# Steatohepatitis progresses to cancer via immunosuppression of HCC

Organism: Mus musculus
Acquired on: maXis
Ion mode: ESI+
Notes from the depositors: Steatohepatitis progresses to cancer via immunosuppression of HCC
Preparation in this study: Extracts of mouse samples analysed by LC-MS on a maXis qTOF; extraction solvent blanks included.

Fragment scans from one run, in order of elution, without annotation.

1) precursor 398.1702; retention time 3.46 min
  163.054:5
  209.106:7
  212.107:5
  213.121:25
  224.171:4
  227.118:100
  229.123:6
  247.129:6
  255.111:68
  256.110:10
  283.107:25
  284.040:4
  284.108:9
  304.022:5
  352.058:5
  395.854:6
  396.131:6
  398.173:54

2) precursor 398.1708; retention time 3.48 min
  77.999:7
  110.069:6
  121.083:6
  130.063:13
  143.090:6
  147.078:6
  158.060:10
  173.094:6
  193.049:5
  209.109:9
  213.119:12
  223.096:5
  227.119:100
  228.123:20
  255.111:41
  256.114:7
  283.107:32
  398.174:54

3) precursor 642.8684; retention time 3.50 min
  86.095:5
  136.074:6
  159.092:5
  171.117:4
  196.080:6
  211.145:5
  212.109:5
  230.154:6
  279.118:5
  295.138:8
  312.184:4
  313.158:5
  409.215:5
  626.348:6
  634.376:6
  640.985:6
  641.353:7
  642.875:100

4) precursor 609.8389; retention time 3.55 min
  86.096:35
  120.078:20
  147.077:18
  199.109:12
  200.145:12
  213.161:22
  259.911:11
  260.127:13
  327.205:24
  389.197:14
  390.119:13
  440.285:14
  467.248:12
  476.201:13
  605.995:12
  607.289:17
  608.321:12
  609.837:100

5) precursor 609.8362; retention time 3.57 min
  86.095:14
  159.074:9
  185.165:24
  213.161:14
  214.164:14
  327.200:17
  328.212:9
  343.157:8
  390.912:10
  440.294:14
  456.781:11
  498.965:9
  503.750:11
  516.209:9
  591.492:9
  607.321:11
  608.301:12
  609.840:100

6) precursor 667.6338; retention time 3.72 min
  86.096:26
  164.071:12
  202.093:11
  215.138:38
  229.161:23
  253.086:10
  267.133:10
  273.166:11
  399.098:12
  421.185:10
  508.305:17
  528.638:13
  541.203:10
  626.559:10
  633.793:16
  658.735:11
  664.333:21
  667.634:100

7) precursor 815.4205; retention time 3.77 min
  120.079:15
  142.071:14
  154.048:9
  175.125:9
  185.165:39
  186.168:14
  211.105:10
  211.164:12
  213.162:15
  296.194:15
  314.225:9
  318.116:9
  362.158:9
  366.173:13
  635.257:10
  640.473:11
  722.986:9
  815.422:100

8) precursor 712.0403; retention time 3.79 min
  84.080:16
  86.097:26
  129.104:17
  173.092:13
  185.162:30
  213.160:28
  217.097:13
  219.068:11
  221.129:26
  237.120:13
  434.162:12
  435.206:13
  607.514:15
  609.216:12
  623.616:13
  709.238:12
  709.565:16
  712.040:100

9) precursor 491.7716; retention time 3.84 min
  86.096:56
  132.100:100
  141.106:32
  155.082:24
  157.135:58
  185.128:51
  237.068:19
  243.126:25
  260.161:26
  284.144:27
  297.159:23
  320.664:29
  334.168:47
  362.199:19
  391.194:19
  399.709:84
  400.216:31
  491.772:33

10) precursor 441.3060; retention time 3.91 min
  80.081:11
  110.073:12
  149.009:11
  169.139:11
  199.175:11
  215.138:100
  227.183:29
  258.101:10
  273.127:10
  296.816:14
  305.874:11
  310.108:13
  354.158:13
  395.215:11
  421.233:10
  421.828:14
  433.720:13
  441.302:53

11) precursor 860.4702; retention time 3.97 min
  136.075:15
  159.091:33
  187.094:10
  233.167:28
  238.818:8
  244.164:23
  261.163:15
  322.157:11
  328.157:8
  337.285:8
  350.153:15
  408.218:8
  533.209:9
  555.344:13
  782.479:9
  811.740:11
  856.174:8
  860.470:100

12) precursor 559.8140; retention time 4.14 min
  86.095:46
  120.082:20
  129.104:16
  147.075:54
  187.107:24
  199.179:30
  227.173:56
  248.121:19
  256.138:16
  527.423:16
  531.259:50
  550.817:17
  553.723:18
  557.116:47
  557.315:96
  557.442:16
  557.509:100
  557.712:30

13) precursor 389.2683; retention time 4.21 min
  147.079:5
  157.102:10
  159.117:5
  185.133:7
  227.145:9
  227.179:5
  325.215:6
  335.236:15
  336.230:6
  341.238:13
  353.248:70
  354.253:14
  355.263:5
  370.243:6
  371.217:6
  371.258:100
  372.257:21
  389.271:73

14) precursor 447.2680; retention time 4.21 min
  117.070:10
  169.104:12
  177.164:10
  199.122:15
  230.943:12
  237.147:12
  242.122:11
  266.180:15
  361.664:10
  376.871:13
  408.746:11
  411.095:12
  411.142:16
  418.229:12
  427.226:11
  429.108:11
  445.253:15
  447.269:100

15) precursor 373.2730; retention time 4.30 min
  113.058:13
  168.137:11
  179.148:11
  211.149:13
  221.148:11
  229.106:12
  246.100:14
  249.186:13
  259.166:16
  271.186:12
  333.161:16
  335.238:17
  345.109:13
  353.245:27
  355.256:52
  371.155:12
  371.278:26
  373.277:100

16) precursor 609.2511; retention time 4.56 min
  162.098:20
  180.101:71
  216.099:16
  303.170:52
  411.217:49
  412.229:19
  429.230:77
  447.239:85
  448.245:41
  509.177:18
  513.658:20
  527.202:31
  545.212:59
  546.212:17
  563.210:100
  564.224:32
  565.233:27
  586.240:78

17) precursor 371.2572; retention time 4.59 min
  101.057:5
  143.086:5
  146.106:6
  159.115:15
  173.134:11
  183.117:7
  209.132:7
  225.161:12
  227.146:5
  229.157:6
  237.165:9
  247.163:5
  336.236:7
  337.211:6
  353.252:31
  354.265:6
  355.264:26
  371.260:100

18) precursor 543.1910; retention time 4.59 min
  151.039:15
  198.141:14
  410.207:20
  427.215:24
  427.289:14
  445.223:55
  467.190:13
  468.772:14
  498.504:15
  507.500:15
  526.186:15
  527.191:18
  529.160:14
  529.204:15
  529.716:14
  531.110:15
  541.144:27
  543.186:100

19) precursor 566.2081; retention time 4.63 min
  401.274:14
  409.208:12
  425.200:11
  427.212:35
  427.874:11
  445.227:59
  446.225:17
  463.239:13
  466.233:10
  525.185:17
  526.192:14
  543.193:100
  544.195:24
  545.188:18
  563.224:13
  563.348:13
  563.385:10
  564.319:17

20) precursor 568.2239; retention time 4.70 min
  355.264:12
  393.211:15
  394.209:5
  411.221:33
  412.226:17
  429.230:34
  430.245:9
  447.241:21
  465.251:13
  509.184:11
  510.185:7
  527.198:73
  528.198:11
  529.199:9
  543.194:8
  545.207:100
  546.211:17
  547.211:15

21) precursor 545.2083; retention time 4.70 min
  299.184:8
  321.940:8
  355.264:28
  393.207:30
  409.184:9
  411.221:38
  412.226:11
  427.185:10
  429.229:21
  430.226:9
  447.246:20
  448.260:11
  465.246:12
  491.187:11
  498.495:12
  527.200:64
  528.204:10
  545.207:100

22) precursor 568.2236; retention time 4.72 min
  393.208:22
  394.211:10
  395.200:4
  411.220:70
  412.223:16
  429.227:33
  430.231:7
  447.240:32
  448.249:6
  465.253:8
  491.166:4
  509.193:8
  527.198:69
  528.204:14
  529.200:7
  545.208:100
  546.211:25
  547.217:12

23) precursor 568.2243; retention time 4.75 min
  355.266:4
  393.206:23
  394.210:5
  411.218:39
  412.225:10
  429.231:27
  430.234:5
  447.240:27
  448.243:6
  465.248:7
  491.176:4
  509.182:5
  527.198:50
  528.205:17
  529.204:7
  545.208:100
  546.213:21
  547.209:6

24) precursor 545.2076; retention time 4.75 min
  117.074:9
  245.152:10
  355.262:21
  356.271:20
  391.136:9
  393.215:18
  394.226:13
  409.178:16
  411.223:76
  412.223:21
  427.287:10
  429.227:33
  447.239:24
  465.249:21
  510.185:10
  527.200:100
  528.206:13
  545.206:73

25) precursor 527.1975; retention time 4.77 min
  199.182:10
  201.146:9
  355.264:22
  392.187:10
  393.207:50
  411.220:100
  412.223:14
  415.324:10
  429.235:49
  430.228:17
  447.240:33
  448.243:15
  465.234:20
  478.219:12
  491.170:10
  496.236:11
  510.191:12
  527.197:87

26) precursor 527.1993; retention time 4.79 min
  204.142:10
  223.150:10
  303.127:13
  355.265:51
  393.207:20
  411.221:74
  412.216:32
  429.230:70
  430.235:24
  447.239:48
  478.219:12
  478.711:20
  479.234:13
  487.719:18
  510.189:11
  522.193:9
  523.629:10
  527.195:100

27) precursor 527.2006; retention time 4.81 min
  145.081:14
  319.242:15
  355.267:30
  356.266:14
  375.185:16
  393.208:48
  394.210:28
  411.222:100
  412.230:54
  415.210:17
  429.234:34
  430.234:31
  447.239:87
  465.258:21
  466.246:18
  478.228:16
  509.181:18
  527.200:83

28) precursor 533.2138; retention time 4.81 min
  113.096:13
  142.938:98
  157.135:16
  182.114:14
  355.254:24
  356.275:13
  388.203:14
  413.270:27
  415.310:24
  417.224:37
  435.247:23
  436.266:29
  483.258:17
  493.253:13
  513.197:21
  530.205:17
  531.196:26
  533.214:100

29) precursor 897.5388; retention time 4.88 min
  121.098:12
  136.061:9
  187.145:15
  355.260:73
  356.268:29
  357.286:13
  371.266:11
  373.270:100
  374.276:38
  375.276:9
  387.227:8
  411.210:9
  597.182:10
  650.303:10
  781.605:9
  799.580:23
  806.088:9
  894.426:10

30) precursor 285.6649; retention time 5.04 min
  95.093:13
  119.082:17
  143.083:15
  164.078:13
  206.114:31
  209.115:16
  215.122:71
  218.126:14
  224.125:54
  233.085:13
  233.131:66
  242.132:46
  251.141:82
  254.145:36
  260.147:100
  263.155:43
  272.153:37
  274.158:27

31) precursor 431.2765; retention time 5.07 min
  120.080:11
  131.028:13
  173.138:9
  186.129:8
  189.088:8
  208.083:7
  211.149:8
  215.179:8
  263.144:8
  347.238:11
  355.268:11
  373.275:12
  409.187:8
  411.297:11
  412.239:9
  429.221:8
  429.276:7
  431.277:100

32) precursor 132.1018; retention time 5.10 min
  86.095:100
  99.002:8
  132.103:84

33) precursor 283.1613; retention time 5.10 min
  81.069:16
  171.034:15
  187.106:28
  193.037:16
  205.111:17
  206.116:66
  215.121:63
  223.136:16
  224.126:100
  233.129:26
  242.131:27
  251.147:45
  260.146:36
  263.148:46
  269.116:26
  271.868:16
  272.162:17
  283.162:25

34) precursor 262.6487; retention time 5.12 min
  116.036:5
  125.068:5
  143.087:5
  193.035:5
  201.117:6
  204.099:5
  211.152:10
  214.114:11
  223.115:50
  232.122:36
  232.800:5
  233.136:5
  241.094:7
  241.128:100
  242.131:5
  250.136:29
  251.144:5
  259.142:8

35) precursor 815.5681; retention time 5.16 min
  227.144:12
  271.165:14
  335.238:30
  353.246:89
  354.249:24
  355.262:84
  356.269:11
  371.257:46
  372.256:12
  373.273:100
  374.278:36
  389.266:74
  390.270:26
  391.279:19
  407.279:42
  408.285:12
  813.544:14
  815.566:37

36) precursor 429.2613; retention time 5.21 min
  95.084:5
  120.080:5
  131.081:5
  159.114:5
  175.156:6
  206.154:5
  211.072:7
  224.125:7
  347.743:5
  355.262:6
  356.270:9
  373.270:11
  389.269:5
  395.203:9
  412.300:5
  427.204:7
  427.253:11
  429.260:100

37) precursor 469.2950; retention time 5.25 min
  133.103:5
  355.262:14
  429.233:17
  430.231:7
  431.276:9
  436.762:7
  437.276:42
  437.506:5
  437.778:18
  446.278:100
  446.781:40
  447.243:61
  448.249:24
  448.780:8
  449.285:6
  457.790:9
  458.295:5
  465.257:11

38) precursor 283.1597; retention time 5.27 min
  81.071:11
  148.048:12
  164.079:11
  172.100:17
  177.128:11
  189.091:11
  197.112:12
  198.132:14
  200.113:18
  206.114:18
  215.119:20
  224.126:94
  233.130:100
  238.732:12
  242.132:16
  260.146:19
  263.152:11
  272.156:35

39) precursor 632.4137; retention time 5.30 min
  131.084:12
  213.048:10
  241.132:10
  248.084:10
  279.217:11
  293.229:10
  295.095:11
  345.161:13
  355.259:17
  356.258:11
  410.240:10
  411.229:18
  428.759:12
  447.242:31
  465.251:26
  479.289:11
  614.395:14
  632.414:100

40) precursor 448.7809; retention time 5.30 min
  103.956:19
  162.133:14
  177.130:19
  311.261:26
  337.262:15
  355.260:74
  410.758:19
  411.269:14
  427.267:19
  427.755:28
  428.270:38
  429.261:14
  437.277:79
  437.781:29
  438.015:19
  446.281:100
  446.794:14
  447.244:80

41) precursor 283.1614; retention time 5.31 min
  162.062:20
  196.033:12
  206.068:14
  215.117:54
  224.125:100
  233.127:56
  236.006:12
  242.135:40
  251.139:13
  254.284:13
  260.148:48
  261.148:13
  262.757:13
  263.163:23
  271.697:17
  273.153:17
  274.156:19
  283.163:32

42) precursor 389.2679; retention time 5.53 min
  89.072:13
  101.058:13
  147.115:16
  159.116:16
  173.131:18
  175.149:11
  185.131:14
  194.130:14
  303.368:11
  319.256:12
  324.154:13
  335.239:18
  353.252:47
  354.263:15
  371.259:100
  372.263:25
  373.274:47
  387.246:12

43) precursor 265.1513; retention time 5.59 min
  169.071:8
  170.075:6
  177.088:6
  196.094:5
  206.114:9
  215.119:20
  217.073:6
  224.125:100
  225.127:7
  233.130:63
  234.128:5
  242.135:98
  243.142:8
  245.142:6
  251.142:15
  254.145:25
  260.151:5
  263.150:8

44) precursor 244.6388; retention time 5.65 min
  93.069:6
  107.082:5
  139.002:5
  159.116:5
  167.036:7
  170.078:7
  183.085:6
  185.132:5
  191.099:11
  193.035:5
  193.105:5
  197.108:7
  203.101:6
  206.114:13
  215.120:29
  224.126:85
  233.130:100
  242.136:70

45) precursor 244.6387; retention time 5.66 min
  105.066:4
  107.084:8
  131.084:6
  133.097:7
  170.073:16
  173.134:4
  183.085:5
  187.090:8
  190.093:7
  203.062:7
  213.083:6
  215.112:5
  219.078:5
  223.067:6
  224.125:42
  233.129:90
  234.144:6
  242.136:100

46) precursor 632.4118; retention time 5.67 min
  213.164:11
  337.258:10
  355.220:9
  355.260:100
  356.272:39
  373.274:23
  411.224:24
  428.270:13
  429.231:14
  430.236:12
  431.240:10
  447.239:54
  465.252:68
  466.255:10
  483.264:16
  623.409:14
  630.384:9
  632.415:73

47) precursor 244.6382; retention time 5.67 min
  215.122:6
  224.124:23
  233.129:44
  234.135:4
  242.135:100

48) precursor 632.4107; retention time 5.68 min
  254.208:12
  355.262:100
  356.265:44
  373.270:11
  374.278:12
  393.210:9
  411.223:16
  419.259:16
  429.233:29
  437.776:15
  447.239:52
  448.245:30
  465.255:60
  466.254:18
  483.267:13
  615.403:10
  623.912:17
  632.410:54

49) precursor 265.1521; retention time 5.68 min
  133.105:6
  159.119:5
  183.085:7
  186.961:5
  191.104:10
  198.104:6
  206.114:22
  215.120:19
  216.135:5
  224.124:71
  233.133:56
  234.134:14
  237.117:5
  242.136:100
  243.141:10
  244.135:6
  251.141:22
  254.141:20

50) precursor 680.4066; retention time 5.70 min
  225.164:12
  245.150:12
  355.263:100
  356.267:17
  373.272:33
  393.207:9
  429.227:26
  447.241:26
  448.248:10
  465.252:50
  483.254:18
  623.410:12
  623.911:8
  632.420:61
  632.925:41
  633.394:12
  633.914:11
  634.407:9

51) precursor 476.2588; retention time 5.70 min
  241.164:10
  245.156:11
  355.262:74
  356.267:48
  373.268:15
  401.238:10
  410.257:29
  411.223:17
  419.763:12
  428.267:62
  428.776:18
  429.228:17
  437.272:77
  437.775:16
  447.240:21
  457.249:11
  465.252:100
  466.256:14

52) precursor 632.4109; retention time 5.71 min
  86.095:34
  201.168:20
  346.115:17
  355.262:100
  356.262:43
  373.274:26
  374.272:21
  428.273:24
  429.243:23
  437.260:16
  447.240:23
  456.788:25
  465.174:16
  465.254:85
  466.254:18
  504.609:16
  623.919:18
  632.409:34

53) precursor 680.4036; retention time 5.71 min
  135.127:11
  136.076:12
  353.198:19
  355.261:66
  356.262:16
  373.268:15
  374.273:15
  391.146:12
  447.243:30
  465.251:61
  469.238:13
  483.254:19
  542.545:13
  623.901:21
  632.407:100
  632.918:91
  633.410:26
  665.491:17

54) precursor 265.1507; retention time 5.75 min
  145.093:8
  169.119:10
  179.080:9
  196.062:9
  196.095:20
  206.124:18
  211.119:17
  215.124:18
  224.124:57
  233.071:10
  233.126:88
  235.105:9
  235.120:9
  242.139:100
  243.142:14
  251.140:55
  260.146:11
  263.154:26

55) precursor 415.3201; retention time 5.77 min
  135.119:27
  141.089:13
  145.100:16
  157.100:13
  201.161:16
  213.168:18
  216.122:14
  249.166:14
  292.083:16
  357.178:17
  357.273:30
  395.291:29
  396.299:19
  397.313:100
  398.318:25
  413.242:31
  413.305:36
  415.323:53

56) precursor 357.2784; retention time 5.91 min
  83.086:11
  86.050:11
  93.069:15
  95.084:13
  109.100:17
  121.102:9
  135.119:17
  145.100:10
  159.123:16
  216.189:10
  221.157:13
  245.232:13
  265.254:18
  313.733:12
  337.199:11
  339.269:11
  355.259:21
  357.282:100

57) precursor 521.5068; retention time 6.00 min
  125.083:14
  248.128:17
  357.021:16
  384.113:15
  387.179:15
  405.165:15
  425.086:17
  441.994:15
  442.484:18
  443.322:21
  468.265:18
  470.654:20
  498.493:74
  498.992:20
  506.296:16
  507.494:100
  519.225:16
  519.252:15

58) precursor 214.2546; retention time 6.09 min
  84.959:9
  102.972:9
  125.984:17
  149.940:13
  151.058:8
  162.006:8
  167.952:8
  171.134:5
  172.960:11
  184.128:7
  190.968:9
  202.144:7
  214.255:100

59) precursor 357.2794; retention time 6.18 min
  119.083:6
  131.084:9
  135.116:10
  144.003:6
  149.144:6
  153.091:6
  161.131:6
  165.162:6
  193.006:8
  207.139:6
  215.176:13
  225.166:6
  235.161:7
  247.171:8
  261.183:14
  265.256:7
  275.197:7
  357.282:100

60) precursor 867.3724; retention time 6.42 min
  437.186:4
  453.168:100
  454.171:25
  455.168:15

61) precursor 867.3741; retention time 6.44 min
  453.096:4
  453.167:100
  454.169:29
  455.168:12

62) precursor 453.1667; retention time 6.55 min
  119.090:13
  176.998:15
  205.156:12
  239.076:10
  265.178:10
  285.073:13
  286.300:15
  290.087:12
  319.176:10
  331.924:10
  343.170:14
  401.305:13
  403.306:12
  423.271:12
  424.808:11
  432.250:14
  449.241:14
  453.165:100

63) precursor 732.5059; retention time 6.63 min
  282.281:10
  283.282:6
  300.288:7
  318.299:100
  319.303:22
  732.511:5

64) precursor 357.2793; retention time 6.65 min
  78.004:9
  81.071:9
  123.129:9
  133.100:20
  135.118:22
  181.121:10
  186.132:11
  195.140:12
  215.180:13
  221.156:16
  247.168:10
  275.165:11
  275.199:13
  309.260:9
  337.205:11
  337.264:9
  355.267:15
  357.281:100

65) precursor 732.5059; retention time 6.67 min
  116.070:5
  282.276:8
  283.284:5
  300.292:11
  318.298:100
  319.294:7
  319.328:4
  320.307:6
  732.497:10

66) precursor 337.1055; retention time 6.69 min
  79.023:29
  111.119:18
  145.017:20
  171.119:21
  174.098:24
  185.152:17
  197.016:26
  202.111:19
  206.990:20
  233.070:21
  256.116:25
  280.078:19
  313.205:20
  321.264:18
  327.100:19
  331.206:19
  332.216:19
  335.219:100

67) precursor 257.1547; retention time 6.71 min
  93.071:12
  121.097:10
  137.051:9
  147.115:9
  177.087:19
  178.092:11
  190.099:8
  207.123:14
  216.124:16
  225.131:96
  233.137:7
  234.138:100
  237.140:12
  243.142:20
  246.146:43
  254.846:9
  255.097:7
  255.160:15

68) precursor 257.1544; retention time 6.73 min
  123.039:8
  133.104:7
  144.062:14
  149.133:7
  150.065:8
  170.077:8
  171.083:9
  180.089:8
  184.095:11
  195.066:7
  207.127:13
  216.131:29
  225.133:100
  234.138:74
  237.139:15
  243.144:21
  246.148:41
  255.157:13

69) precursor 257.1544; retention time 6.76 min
  95.084:53
  107.088:27
  131.004:16
  157.024:17
  161.135:19
  171.079:16
  178.093:34
  181.079:17
  185.098:15
  193.094:15
  216.122:21
  225.133:100
  233.130:25
  234.138:98
  237.143:45
  242.741:23
  243.139:29
  246.145:38

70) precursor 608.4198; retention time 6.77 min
  125.028:10
  174.138:10
  175.146:15
  215.174:22
  275.216:13
  317.218:11
  339.263:17
  357.279:77
  358.287:49
  359.284:10
  413.239:49
  431.240:14
  449.259:61
  450.266:10
  467.258:17
  501.293:10
  600.428:19
  608.422:100

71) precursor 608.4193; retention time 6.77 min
  134.068:10
  136.049:12
  357.277:34
  358.283:25
  412.270:10
  413.235:16
  414.236:15
  431.238:16
  432.252:10
  435.236:11
  449.253:56
  467.267:21
  477.214:11
  566.218:10
  599.409:21
  599.919:11
  605.345:12
  608.428:100

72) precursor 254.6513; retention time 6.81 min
  129.086:20
  131.004:26
  149.138:19
  150.069:30
  151.068:19
  164.075:17
  207.124:24
  211.104:29
  211.154:20
  216.130:22
  217.058:15
  219.073:18
  225.111:24
  233.121:21
  234.140:100
  245.854:18
  247.126:32
  248.128:17

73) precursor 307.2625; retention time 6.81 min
  81.069:94
  95.085:100
  109.098:44
  123.118:71
  134.105:58
  137.135:68
  152.152:43
  161.129:30
  171.119:33
  211.114:32
  219.174:35
  219.207:32
  238.189:30
  243.218:56
  245.064:38
  261.224:67
  285.141:49
  289.236:32

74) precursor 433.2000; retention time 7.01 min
  107.083:10
  113.095:10
  117.998:12
  166.953:11
  192.959:10
  215.099:10
  238.962:13
  320.095:9
  323.203:14
  337.202:9
  337.279:9
  339.221:13
  369.220:11
  385.216:11
  393.147:11
  393.247:10
  409.166:10
  433.201:100
